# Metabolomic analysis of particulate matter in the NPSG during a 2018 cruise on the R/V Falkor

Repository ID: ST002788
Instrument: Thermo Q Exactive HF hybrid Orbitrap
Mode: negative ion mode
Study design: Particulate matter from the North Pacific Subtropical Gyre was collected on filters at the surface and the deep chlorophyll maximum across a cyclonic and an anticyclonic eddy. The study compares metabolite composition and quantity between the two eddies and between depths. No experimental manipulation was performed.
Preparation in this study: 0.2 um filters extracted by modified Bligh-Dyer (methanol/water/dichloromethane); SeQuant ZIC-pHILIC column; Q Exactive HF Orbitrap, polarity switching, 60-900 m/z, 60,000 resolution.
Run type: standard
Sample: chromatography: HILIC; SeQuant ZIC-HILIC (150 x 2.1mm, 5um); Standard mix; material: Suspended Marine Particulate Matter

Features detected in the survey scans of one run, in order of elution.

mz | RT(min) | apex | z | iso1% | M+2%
123.055 | 8.82 | 4.4e5 | - | - | -
96.056 | 8.82 | 1.6e5 | - | - | -
142.087 | 8.82 | 1.6e5 | - | - | -
311.898 | 8.82 | 1.2e5 | - | - | -
96.008 | 8.82 | 9.3e4 | - | - | -
138.066 | 8.87 | 1.6e5 | - | - | -
193.973 | 8.87 | 8.0e4 | - | - | -
60.967 | 8.88 | 3.8e5 | - | - | -
61.017 | 8.88 | 3.7e5 | - | - | -
227.282 | 8.88 | 1.9e5 | - | - | -
61.011 | 8.88 | 1.7e5 | - | - | -
60.975 | 8.88 | 1.7e5 | - | - | -
129.003 | 8.88 | 1.5e5 | - | - | -
226.054 | 8.88 | 1.1e5 | - | - | -
113.060 | 8.88 | 9.0e4 | - | - | -
423.163 | 8.88 | 8.2e4 | - | - | -
184.938 | 8.90 | 1.3e5 | - | - | -
322.115 | 8.90 | 1.1e5 | - | - | -
134.960 | 8.91 | 1.4e5 | - | - | -
157.015 | 8.91 | 9.4e4 | - | - | -
60.870 | 8.93 | 5.3e5 | - | - | -
293.176 | 8.93 | 1.1e5 | - | - | -
317.161 | 8.93 | 8.8e4 | - | - | -
97.065 | 8.95 | 1.5e5 | - | - | -
275.063 | 8.96 | 3.0e5 | - | - | -
291.145 | 8.96 | 1.1e5 | - | - | -
64.000 | 8.98 | 1.2e5 | - | - | -
102.055 | 8.98 | 8.3e4 | - | - | -
136.051 | 8.99 | 5.9e5 | - | - | -
60.967 | 8.99 | 3.9e5 | - | - | -
133.051 | 8.99 | 3.0e5 | - | - | -
60.974 | 8.99 | 1.7e5 | - | - | -
183.067 | 8.99 | 1.5e5 | - | - | -
184.062 | 8.99 | 1.4e5 | - | - | -
84.008 | 8.99 | 1.2e5 | - | - | -
311.897 | 8.99 | 1.0e5 | - | - | -
61.017 | 9.01 | 4.0e5 | - | - | -
171.102 | 9.01 | 1.0e5 | - | - | -
95.024 | 9.02 | 2.3e5 | - | - | -
68.013 | 9.04 | 5.0e5 | - | - | -
110.035 | 9.04 | 3.2e5 | - | - | -
65.997 | 9.04 | 2.9e5 | - | - | -
138.066 | 9.04 | 2.9e5 | - | - | -
111.055 | 9.04 | 2.4e5 | - | - | -
202.073 | 9.04 | 2.1e5 | - | - | -
96.056 | 9.04 | 2.0e5 | - | - | -
74.024 | 9.04 | 1.8e5 | - | - | -
99.019 | 9.04 | 1.7e5 | - | - | -
190.073 | 9.04 | 1.5e5 | - | - | -
150.030 | 9.04 | 1.0e5 | - | - | -
60.957 | 9.05 | 2.2e5 | - | - | -
215.074 | 9.05 | 2.0e5 | - | - | -
61.004 | 9.07 | 1.5e5 | - | - | -
61.027 | 9.08 | 2.6e5 | - | - | -
96.976 | 9.08 | 1.3e5 | - | - | -
158.008 | 9.08 | 1.2e5 | - | - | -
174.940 | 9.10 | 1.0e5 | - | - | -
60.869 | 9.11 | 5.3e5 | - | - | -
61.036 | 9.11 | 2.3e5 | - | - | -
214.081 | 9.11 | 1.8e5 | - | - | -
60.967 | 9.13 | 4.2e5 | - | - | -
216.124 | 9.13 | 3.2e5 | - | - | -
60.947 | 9.13 | 1.7e5 | - | - | -
287.078 | 9.13 | 1.1e5 | - | - | -
146.024 | 9.13 | 1.1e5 | - | - | -
115.075 | 9.14 | 3.4e5 | - | - | -
210.059 | 9.14 | 1.8e5 | - | - | -
217.072 | 9.14 | 1.1e5 | - | - | -
157.000 | 9.14 | 9.3e4 | - | - | -
208.950 | 9.14 | 9.1e4 | - | - | -
226.054 | 9.14 | 8.7e4 | - | - | -
120.056 | 9.16 | 4.5e5 | - | - | -
130.040 | 9.16 | 4.4e5 | - | - | -
157.051 | 9.16 | 3.8e5 | - | - | -
121.051 | 9.17 | 5.4e5 | - | - | -
105.045 | 9.17 | 5.2e5 | - | - | -
82.029 | 9.17 | 4.9e5 | - | - | -
68.013 | 9.17 | 4.9e5 | - | - | -
171.067 | 9.17 | 4.6e5 | - | - | -
136.051 | 9.17 | 4.4e5 | - | - | -
134.035 | 9.17 | 4.4e5 | - | - | -
163.062 | 9.17 | 4.3e5 | - | - | -
82.040 | 9.17 | 4.0e5 | - | - | -
186.078 | 9.17 | 3.4e5 | - | - | -
150.066 | 9.17 | 3.3e5 | - | - | -
66.009 | 9.17 | 3.3e5 | - | - | -
60.957 | 9.17 | 2.5e5 | - | - | -
146.071 | 9.17 | 1.7e5 | - | - | -
157.086 | 9.17 | 9.5e4 | - | - | -
148.051 | 9.19 | 5.9e5 | - | - | -
118.040 | 9.19 | 5.2e5 | - | - | -
108.019 | 9.19 | 2.6e5 | - | - | -
65.997 | 9.19 | 2.3e5 | - | - | -
213.089 | 9.19 | 2.0e5 | - | - | -
125.035 | 9.19 | 1.9e5 | - | - | -
134.071 | 9.19 | 1.9e5 | - | - | -
227.285 | 9.19 | 1.6e5 | - | - | -
116.024 | 9.19 | 1.3e5 | - | - | -
165.078 | 9.19 | 1.2e5 | - | - | -
164.046 | 9.19 | 1.2e5 | - | - | -
225.090 | 9.19 | 1.1e5 | - | - | -
135.030 | 9.19 | 1.1e5 | - | - | -
119.060 | 9.19 | 1.1e5 | - | - | -
61.027 | 9.20 | 2.7e5 | - | - | -
173.082 | 9.22 | 2.3e5 | - | - | -
137.035 | 9.22 | 1.6e5 | - | - | -
121.040 | 9.22 | 1.5e5 | - | - | -
100.039 | 9.22 | 1.4e5 | - | - | -
96.056 | 9.22 | 1.4e5 | - | - | -
184.937 | 9.22 | 1.2e5 | - | - | -
275.114 | 9.22 | 1.2e5 | - | - | -
135.055 | 9.22 | 9.9e4 | - | - | -
193.973 | 9.22 | 9.5e4 | - | - | -
191.093 | 9.22 | 8.4e4 | - | - | -
164.082 | 9.22 | 8.0e4 | - | - | -
131.035 | 9.23 | 6.1e5 | - | - | -
60.967 | 9.23 | 2.6e5 | - | - | -
144.056 | 9.23 | 1.9e5 | - | - | -
133.040 | 9.23 | 1.8e5 | - | - | -
119.024 | 9.23 | 1.2e5 | - | - | -
249.098 | 9.25 | 1.7e5 | - | - | -
201.113 | 9.26 | 1.0e5 | - | - | -
120.019 | 9.28 | 1.0e5 | - | - | -
80.916 | 9.29 | 1.2e5 | - | - | -
139.937 | 9.29 | 8.7e4 | - | - | -
61.010 | 9.32 | 1.5e5 | - | - | -
227.045 | 9.34 | 2.7e5 | - | - | -
113.060 | 9.38 | 1.2e5 | - | - | -
157.997 | 9.40 | 1.7e5 | - | - | -
183.067 | 9.40 | 1.3e5 | - | - | -
68.013 | 9.41 | 7.5e5 | - | - | -
82.029 | 9.41 | 6.9e5 | - | - | -
136.051 | 9.41 | 6.9e5 | - | - | -
148.051 | 9.41 | 6.9e5 | - | - | -
131.035 | 9.41 | 6.8e5 | - | - | -
134.035 | 9.41 | 6.2e5 | - | - | -
82.040 | 9.41 | 6.1e5 | - | - | -
163.062 | 9.41 | 5.8e5 | - | - | -
120.056 | 9.41 | 5.4e5 | - | - | -
66.009 | 9.41 | 5.3e5 | - | - | -
122.035 | 9.41 | 5.2e5 | - | - | -
121.051 | 9.41 | 5.0e5 | - | - | -
133.051 | 9.41 | 4.8e5 | - | - | -
123.055 | 9.41 | 4.8e5 | - | - | -
81.045 | 9.41 | 4.8e5 | - | - | -
110.035 | 9.41 | 4.4e5 | - | - | -
107.024 | 9.41 | 4.2e5 | - | - | -
159.066 | 9.41 | 4.1e5 | - | - | -
150.066 | 9.41 | 3.8e5 | - | - | -
175.062 | 9.41 | 3.6e5 | - | - | -
95.024 | 9.41 | 3.4e5 | - | - | -
98.024 | 9.41 | 3.2e5 | - | - | -
162.067 | 9.41 | 3.2e5 | - | - | -
177.077 | 9.41 | 3.1e5 | - | - | -
99.019 | 9.41 | 3.0e5 | - | - | -
111.055 | 9.41 | 2.9e5 | - | - | -
108.019 | 9.41 | 2.8e5 | - | - | -
138.066 | 9.41 | 2.7e5 | - | - | -
93.008 | 9.41 | 2.7e5 | - | - | -
172.062 | 9.41 | 2.6e5 | - | - | -
149.046 | 9.41 | 2.4e5 | - | - | -
69.008 | 9.41 | 2.0e5 | - | - | -
114.019 | 9.41 | 2.0e5 | - | - | -
88.039 | 9.41 | 1.6e5 | - | - | -
134.071 | 9.41 | 1.6e5 | - | - | -
139.050 | 9.41 | 1.3e5 | - | - | -
135.067 | 9.41 | 9.8e4 | - | - | -
201.113 | 9.41 | 9.4e4 | - | - | -
60.869 | 9.43 | 5.2e5 | - | - | -
213.149 | 9.43 | 1.3e5 | - | - | -
80.011 | 9.44 | 1.2e5 | - | - | -
256.947 | 9.44 | 1.0e5 | - | - | -
119.060 | 9.44 | 9.6e4 | - | - | -
61.027 | 9.46 | 2.7e5 | - | - | -
456.101 | 9.46 | 2.2e5 | - | - | -
560.876 | 9.46 | 2.1e5 | - | - | -
61.004 | 9.46 | 1.4e5 | - | - | -
134.981 | 9.47 | 7.0e5 | - | - | -
114.935 | 9.47 | 3.3e5 | - | - | -
117.018 | 9.49 | 3.7e5 | - | - | -
74.024 | 9.49 | 1.6e5 | - | - | -
60.976 | 9.49 | 1.5e5 | - | - | -
64.000 | 9.49 | 1.4e5 | - | - | -
273.098 | 9.49 | 1.3e5 | - | - | -
157.086 | 9.49 | 9.4e4 | - | - | -
144.056 | 9.50 | 2.1e5 | - | - | -
146.035 | 9.50 | 1.5e5 | - | - | -
109.941 | 9.50 | 1.5e5 | - | - | -
150.030 | 9.50 | 1.3e5 | - | - | -
159.030 | 9.50 | 7.9e4 | - | - | -
130.040 | 9.52 | 6.3e5 | - | - | -
131.035 | 9.52 | 6.0e5 | - | - | -
120.056 | 9.52 | 5.9e5 | - | - | -
105.045 | 9.52 | 5.9e5 | - | - | -
118.040 | 9.52 | 5.0e5 | - | - | -
121.051 | 9.52 | 5.0e5 | - | - | -
157.051 | 9.52 | 4.6e5 | - | - | -
171.067 | 9.52 | 4.4e5 | - | - | -
147.067 | 9.52 | 2.9e5 | - | - | -
90.009 | 9.52 | 2.7e5 | - | - | -
